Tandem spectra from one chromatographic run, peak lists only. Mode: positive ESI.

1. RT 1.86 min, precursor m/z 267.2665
111.115:683 123.118:557 133.090:999 167.185:784 207.000:544 209.079:670 231.030:696 242.884:557 250.122:557 262.041:873

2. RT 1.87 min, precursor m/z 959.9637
183.098:246 252.027:256 403.984:275 621.212:294 688.206:309 801.957:343 840.776:299 850.285:251 854.602:265 959.963:999

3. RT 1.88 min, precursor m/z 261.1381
132.083:465 132.099:999 162.003:347 188.089:389 201.079:284 235.005:361 236.987:305 244.137:284 246.778:347 261.137:700

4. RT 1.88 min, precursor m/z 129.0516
110.019:999 111.969:500 112.083:237

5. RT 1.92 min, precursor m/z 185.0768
97.067:135 121.062:125 132.957:140 142.947:132 143.997:153 149.098:202 160.970:130 167.111:145 172.975:140 185.078:999

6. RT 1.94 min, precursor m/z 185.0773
86.093:170 97.996:173 110.082:175 125.988:170 141.962:178 143.955:198 160.974:181 161.968:187 167.137:173 185.078:999

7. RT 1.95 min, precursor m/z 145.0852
84.957:238 88.897:297 89.061:297 115.006:254 123.003:292 126.952:421 127.075:281 128.021:227 136.079:281 145.088:999

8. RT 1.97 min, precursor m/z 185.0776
97.103:173 111.081:159 117.980:180 147.037:169 159.965:173 160.978:183 163.114:249 166.057:204 180.993:211 185.077:999

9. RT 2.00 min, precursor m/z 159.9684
86.058:559 95.082:660 97.968:586 113.965:477 115.965:467 117.930:330 124.946:110 128.951:403 141.956:266 159.966:999

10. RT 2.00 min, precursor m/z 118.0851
97.057:163 99.044:145 99.948:114 100.043:222 118.084:999

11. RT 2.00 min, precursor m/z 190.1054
87.040:270 114.087:260 125.986:235 130.085:999 131.091:336 131.118:265 143.080:321 150.039:387 155.975:316 190.106:693

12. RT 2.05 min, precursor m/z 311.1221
121.040:406 159.071:476 172.096:460 181.089:515 250.116:523 268.989:460 287.989:460 293.111:515 293.147:601 311.124:999

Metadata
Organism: Homo sapiens
Mass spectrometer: maXis
Study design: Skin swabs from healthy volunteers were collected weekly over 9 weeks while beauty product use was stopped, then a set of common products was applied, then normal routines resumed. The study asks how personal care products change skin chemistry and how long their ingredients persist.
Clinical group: healthy
Treatment: personal products before study
Material: skin swab, Arm
Method: C18 positive ESI, maXis Q-TOF
Time: week 0
Dataset: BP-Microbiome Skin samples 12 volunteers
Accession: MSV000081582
